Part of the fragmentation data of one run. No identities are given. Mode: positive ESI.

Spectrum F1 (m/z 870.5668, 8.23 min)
```text
173.1535, 19;
229.1432, 15;
519.2385, 13;
520.2466, 10;
531.2387, 14;
589.3211, 7;
591.2593, 11;
592.2669, 28;
703.3895, 7;
870.5637, 100
```

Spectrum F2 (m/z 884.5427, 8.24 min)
```text
533.2170, 17;
534.2248, 9;
545.2178, 34;
547.2337, 10;
562.2563, 6;
605.2388, 35;
606.2457, 27;
607.2542, 5;
852.5169, 8;
884.5432, 100
```

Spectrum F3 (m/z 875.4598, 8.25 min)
```text
515.2449, 8;
529.2604, 8;
535.2577, 5;
536.2598, 7;
594.2736, 6;
595.2787, 14;
596.2830, 17;
597.2853, 8;
761.3840, 4;
875.4537, 100
```

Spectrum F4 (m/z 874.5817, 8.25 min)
```text
533.2529, 2;
534.2571, 8;
535.2604, 12;
536.2634, 7;
592.2652, 1;
593.2720, 8;
594.2762, 26;
595.2803, 38;
596.2842, 22;
874.5810, 100
```

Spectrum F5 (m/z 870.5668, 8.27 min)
```text
519.2384, 12;
520.2462, 9;
531.2388, 12;
533.2540, 6;
548.2778, 7;
591.2596, 10;
592.2670, 24;
593.2749, 3;
838.5388, 3;
870.5637, 100
```

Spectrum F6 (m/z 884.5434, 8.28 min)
```text
533.2177, 17;
534.2246, 9;
545.2179, 34;
547.2333, 10;
562.2573, 7;
605.2390, 36;
606.2458, 29;
607.2530, 5;
852.5169, 8;
884.5433, 100
```

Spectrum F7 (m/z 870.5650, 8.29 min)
```text
459.2170, 3;
519.2385, 14;
520.2462, 9;
531.2385, 12;
533.2542, 6;
548.2778, 6;
591.2598, 10;
592.2670, 25;
838.5385, 3;
870.5637, 100
```

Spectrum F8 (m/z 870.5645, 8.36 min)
```text
459.2164, 3;
519.2382, 13;
520.2465, 10;
531.2385, 13;
533.2543, 6;
548.2773, 6;
591.2598, 11;
592.2668, 25;
593.2753, 4;
870.5636, 100
```

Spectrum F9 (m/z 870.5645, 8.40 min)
```text
459.2172, 4;
519.2384, 13;
520.2459, 9;
531.2385, 12;
533.2538, 6;
548.2781, 7;
591.2596, 11;
592.2669, 27;
593.2750, 5;
870.5634, 100
```

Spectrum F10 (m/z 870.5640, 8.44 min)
```text
519.2388, 10;
520.2461, 8;
531.2386, 11;
533.2544, 6;
548.2794, 6;
591.2590, 11;
592.2673, 25;
593.2744, 9;
838.5374, 3;
870.5642, 100
```

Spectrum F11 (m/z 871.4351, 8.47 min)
```text
313.2733, 34;
333.1508, 46;
335.2573, 23;
372.9881, 29;
533.2543, 43;
592.2679, 36;
593.2773, 100;
611.2177, 47;
615.1918, 29;
633.2018, 32
```

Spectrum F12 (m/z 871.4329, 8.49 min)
```text
313.2732, 66;
333.1507, 100;
335.2575, 39;
354.9771, 19;
372.9882, 51;
407.1874, 20;
593.2801, 36;
611.2186, 41;
615.1924, 21;
633.2019, 25
```

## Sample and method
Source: Ptelea trifoliata
Instrument: Orbitrap Fusion
Study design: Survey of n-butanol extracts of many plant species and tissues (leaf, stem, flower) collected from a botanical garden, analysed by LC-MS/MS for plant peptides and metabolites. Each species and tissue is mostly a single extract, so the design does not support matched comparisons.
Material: stem
Setting: botanical garden, adult live plants
Study: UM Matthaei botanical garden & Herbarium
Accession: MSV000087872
